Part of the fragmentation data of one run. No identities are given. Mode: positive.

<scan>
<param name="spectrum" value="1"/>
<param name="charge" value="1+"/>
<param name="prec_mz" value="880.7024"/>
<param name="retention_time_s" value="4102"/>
<mz>183.9845 579.4827 581.4994 605.6264 819.7138 820.7114 821.6929 863.8023</mz>
<relInt>41 10 4 22 7 100 50 4</relInt>
</scan>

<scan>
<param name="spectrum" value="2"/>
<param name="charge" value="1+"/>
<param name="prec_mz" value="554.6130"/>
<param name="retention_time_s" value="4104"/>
<mz>535.7836 536.7669</mz>
<relInt>100 5</relInt>
</scan>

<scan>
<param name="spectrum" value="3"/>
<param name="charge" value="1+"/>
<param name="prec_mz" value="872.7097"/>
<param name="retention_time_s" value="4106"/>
<mz>183.9749 543.5015 544.4760 615.5641 616.6227 617.5788 618.5892 643.5786 644.5701 687.7343 731.8420 813.4932 853.8696 854.8925</mz>
<relInt>100 14 6 9 5 8 7 11 6 11 5 8 5 8</relInt>
</scan>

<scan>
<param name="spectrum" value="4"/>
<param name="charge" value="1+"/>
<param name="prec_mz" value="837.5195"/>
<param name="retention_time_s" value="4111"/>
<mz>339.9846 445.4777 462.8099 463.5208 778.6840 820.3877</mz>
<relInt>19 72 7 100 12 10</relInt>
</scan>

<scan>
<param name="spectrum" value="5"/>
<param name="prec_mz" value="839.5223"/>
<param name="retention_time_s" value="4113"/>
<mz>340.0668 342.1247 445.5458 463.4712 465.5532 564.6965 654.7621 762.7016 779.7843 780.7603 792.7484 795.6745 821.9096 822.6481</mz>
<relInt>17 14 55 76 67 22 9 13 55 100 13 10 16 25</relInt>
</scan>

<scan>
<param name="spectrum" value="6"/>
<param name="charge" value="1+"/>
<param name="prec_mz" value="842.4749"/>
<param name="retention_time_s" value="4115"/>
<mz>183.9906 313.2318 392.2838 420.3517 451.4537 476.4266 495.4700 521.4904 569.5104 571.5519 597.5571 625.5983 824.9139 825.7617</mz>
<relInt>11 10 16 6 7 5 53 52 22 7 44 27 10 100</relInt>
</scan>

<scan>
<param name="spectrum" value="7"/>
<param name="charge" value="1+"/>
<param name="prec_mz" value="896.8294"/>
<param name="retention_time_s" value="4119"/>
<mz>146.9818 184.0732 207.9981 689.6453 691.6454 713.6320</mz>
<relInt>12 100 15 4 4 7</relInt>
</scan>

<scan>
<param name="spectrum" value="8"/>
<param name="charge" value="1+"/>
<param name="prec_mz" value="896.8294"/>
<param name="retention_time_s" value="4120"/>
<mz>451.5163 455.3577 479.6625 507.6130 569.4835 615.6493 625.5862 641.6324 713.8436 749.7687 811.7866 837.8641 878.9677 879.8313</mz>
<relInt>22 28 48 23 28 36 23 26 23 28 31 77 39 100</relInt>
</scan>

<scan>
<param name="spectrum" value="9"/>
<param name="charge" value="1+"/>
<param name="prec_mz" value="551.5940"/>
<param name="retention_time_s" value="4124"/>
<mz>534.7296</mz>
<relInt>100</relInt>
</scan>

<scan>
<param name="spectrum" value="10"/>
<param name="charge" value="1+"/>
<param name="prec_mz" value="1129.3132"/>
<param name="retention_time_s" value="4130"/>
<mz>147.0656 149.0448 221.0842 225.0428 239.0949 281.0511 282.0510 285.0097 299.0616 341.0176 342.0184 355.0702 356.0705 359.0286</mz>
<relInt>24 61 100 54 28 82 26 36 50 74 27 84 36 50</relInt>
</scan>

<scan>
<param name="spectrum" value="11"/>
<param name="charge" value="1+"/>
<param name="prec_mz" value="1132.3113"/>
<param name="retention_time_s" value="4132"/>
<mz>149.0448 221.0841 223.0808 225.0430 281.0512 283.0481 285.0094 299.0619 341.0175 342.0172 343.0147 355.0699 356.0701 357.0661</mz>
<relInt>82 100 35 60 80 35 37 42 50 44 47 51 45 52</relInt>
</scan>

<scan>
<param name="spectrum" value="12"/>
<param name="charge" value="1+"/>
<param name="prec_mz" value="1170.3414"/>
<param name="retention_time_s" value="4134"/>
<mz>532.4572 546.2844 560.6281 563.4173 564.5126 843.7311 914.7972 923.1384 1082.9532 1111.0262 1126.5112 1130.1558 1153.0364 1154.1936</mz>
<relInt>56 74 39 26 22 34 26 20 19 34 28 24 100 80</relInt>
</scan>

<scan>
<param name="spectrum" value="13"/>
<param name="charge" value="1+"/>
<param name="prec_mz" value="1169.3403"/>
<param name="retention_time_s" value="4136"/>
<mz>578.7646 802.5971 807.9728 899.8055 909.9620 970.1360 1020.1105 1092.2372 1098.9608 1109.8027 1116.7208 1120.3903 1152.2817 1153.1740</mz>
<relInt>13 13 12 14 23 15 12 14 21 58 17 11 100 39</relInt>
</scan>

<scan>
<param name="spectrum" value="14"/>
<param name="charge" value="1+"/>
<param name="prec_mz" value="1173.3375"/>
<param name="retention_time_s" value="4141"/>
<mz>506.0011 532.4304 633.5840 778.4263 849.6337 920.7769 939.4219 1000.1846 1093.0713 1112.3571 1113.5575 1155.0479 1156.4218 1157.4854</mz>
<relInt>24 88 27 26 41 76 39 25 30 30 32 100 50 27</relInt>
</scan>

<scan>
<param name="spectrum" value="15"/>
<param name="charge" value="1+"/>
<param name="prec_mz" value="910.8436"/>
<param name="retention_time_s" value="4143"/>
<mz>146.9807 157.1223 184.0731 185.0768 186.0780 199.1690 283.0192 451.4484 479.4813 493.4951 635.5903 766.5831 793.6066 850.8693</mz>
<relInt>8 5 100 12 6 6 10 6 15 6 7 5 12 8</relInt>
</scan>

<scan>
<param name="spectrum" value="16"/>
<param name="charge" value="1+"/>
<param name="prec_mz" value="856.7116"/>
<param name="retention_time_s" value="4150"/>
<mz>183.9693 509.5390 523.5135 535.4981 611.5011 839.7299</mz>
<relInt>100 5 6 18 6 18</relInt>
</scan>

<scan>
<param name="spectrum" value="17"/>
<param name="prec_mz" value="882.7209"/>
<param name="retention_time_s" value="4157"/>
<mz>183.9805 535.5884 549.5945 561.5682 563.5559 583.4725 597.5342 607.7278 609.5975 611.5613 625.5630 637.6204 847.8113 865.7556</mz>
<relInt>17 25 18 37 13 8 11 11 13 14 14 11 8 100</relInt>
</scan>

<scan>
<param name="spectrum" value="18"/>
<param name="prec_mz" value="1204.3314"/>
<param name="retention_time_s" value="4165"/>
<mz>267.0561 281.0674 282.0808 341.0933 355.1183 356.1950 357.1580 429.1514 430.1627 431.2182 503.1318 504.2941 505.2475 1187.3538</mz>
<relInt>21 57 27 46 75 43 23 100 54 43 44 27 25 19</relInt>
</scan>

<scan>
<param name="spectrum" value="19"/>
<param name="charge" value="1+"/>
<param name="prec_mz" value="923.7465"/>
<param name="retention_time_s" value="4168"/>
<mz>312.2162 575.5820 576.5873 577.5689 578.5679 623.6269 624.5688 649.5723 650.6787 651.5926 652.5880 863.8779 905.8719 906.8367</mz>
<relInt>6 18 69 100 52 10 11 10 13 12 8 7 29 75</relInt>
</scan>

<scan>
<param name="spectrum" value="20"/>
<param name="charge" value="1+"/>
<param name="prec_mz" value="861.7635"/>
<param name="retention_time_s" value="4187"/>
<mz>95.0854 111.0198 137.1333 155.8347 184.0732 185.0749 186.0777 188.0685 308.3404 419.1315 500.1242 530.8521 601.8334 633.2937</mz>
<relInt>9 5 5 5 100 10 10 5 5 5 5 5 5 5</relInt>
</scan>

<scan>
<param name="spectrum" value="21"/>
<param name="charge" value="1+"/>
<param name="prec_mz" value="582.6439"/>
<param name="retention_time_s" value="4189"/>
<mz>563.8109 564.8133</mz>
<relInt>100 5</relInt>
</scan>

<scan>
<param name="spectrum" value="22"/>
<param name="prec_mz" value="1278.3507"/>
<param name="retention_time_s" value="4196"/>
<mz>281.0862 327.0449 341.0006 341.9827 343.0608 355.0662 356.0664 357.1326 429.1302 430.0937 431.1166 503.1212 504.2000 505.1628</mz>
<relInt>50 28 49 23 22 100 48 37 93 39 33 40 25 28</relInt>
</scan>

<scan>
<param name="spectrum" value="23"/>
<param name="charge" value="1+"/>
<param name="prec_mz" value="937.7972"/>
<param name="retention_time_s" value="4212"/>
<mz>313.2864 589.5667 590.5561 603.5392 604.6129 637.5746 638.5392 651.5944 652.5949 662.6953 664.6232 902.8104 919.8585 920.8189</mz>
<relInt>6 24 35 11 11 19 30 15 21 8 6 10 26 100</relInt>
</scan>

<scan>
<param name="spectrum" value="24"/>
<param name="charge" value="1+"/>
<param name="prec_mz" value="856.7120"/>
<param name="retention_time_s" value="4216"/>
<mz>183.9751 523.5280 551.4861 573.5323 599.5609 600.5985 837.8459 838.8566</mz>
<relInt>100 6 5 5 10 6 8 11</relInt>
</scan>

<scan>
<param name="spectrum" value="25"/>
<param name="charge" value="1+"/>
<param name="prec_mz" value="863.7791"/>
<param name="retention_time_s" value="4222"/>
<mz>313.3510 533.4808 551.6111 553.6405 563.7008 564.5977 569.5844 577.6788 589.5623 590.6134 607.6070 845.3383 845.9610 846.8592</mz>
<relInt>39 76 96 35 66 44 47 27 46 34 34 28 58 100</relInt>
</scan>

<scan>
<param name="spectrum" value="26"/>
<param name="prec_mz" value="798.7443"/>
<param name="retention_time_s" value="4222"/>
<mz>95.0852 109.1009 184.0732 211.2057 239.2368 240.2399 496.4430 497.4476 523.4717 524.4754 525.4782 551.5032 552.5069 553.5099</mz>
<relInt>6 5 6 5 5 5 6 6 30 100 98 14 53 60</relInt>
</scan>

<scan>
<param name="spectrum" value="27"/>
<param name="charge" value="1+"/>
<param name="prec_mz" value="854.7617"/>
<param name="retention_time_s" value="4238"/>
<mz>184.0732 185.0772 550.4925 551.4941 552.5021 572.4731 573.4799 576.5074 577.5124 578.5227 597.4818 598.4869 599.4937 600.5065</mz>
<relInt>100 15 29 20 14 28 21 40 37 20 16 38 40 19</relInt>
</scan>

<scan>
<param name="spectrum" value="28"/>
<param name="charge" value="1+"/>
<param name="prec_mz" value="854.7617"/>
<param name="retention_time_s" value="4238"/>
<mz>509.5949 510.5923 571.5836 572.5561 573.5341 574.5591 575.5428 597.5898 598.5543 599.5760 600.5887 601.6157 626.6929 838.8102</mz>
<relInt>44 49 23 52 21 24 11 40 100 42 36 11 13 36</relInt>
</scan>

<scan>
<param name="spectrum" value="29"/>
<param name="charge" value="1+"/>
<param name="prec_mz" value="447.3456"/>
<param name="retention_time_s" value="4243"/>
<mz>85.0232 99.0277 141.0047 148.9277 289.1329 307.1549 429.3882</mz>
<relInt>26 25 92 10 100 36 6</relInt>
</scan>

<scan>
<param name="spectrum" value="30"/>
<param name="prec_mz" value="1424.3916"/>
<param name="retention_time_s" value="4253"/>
<mz>324.9557 327.0318 341.0813 355.1581 359.1107 369.1755 415.1011 429.1277 503.1252 576.6703 849.6152 1391.4534 1405.6116 1407.4664</mz>
<relInt>39 14 45 94 16 9 17 100 52 6 10 6 5 7</relInt>
</scan>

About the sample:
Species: Homo sapiens
Acquired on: LTQ Orbitrap Velos
Sample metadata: time: 3 hours; material: Calu-3 2B4 cells; treatment: mock infection; method: lipidomics, positive mode
Title: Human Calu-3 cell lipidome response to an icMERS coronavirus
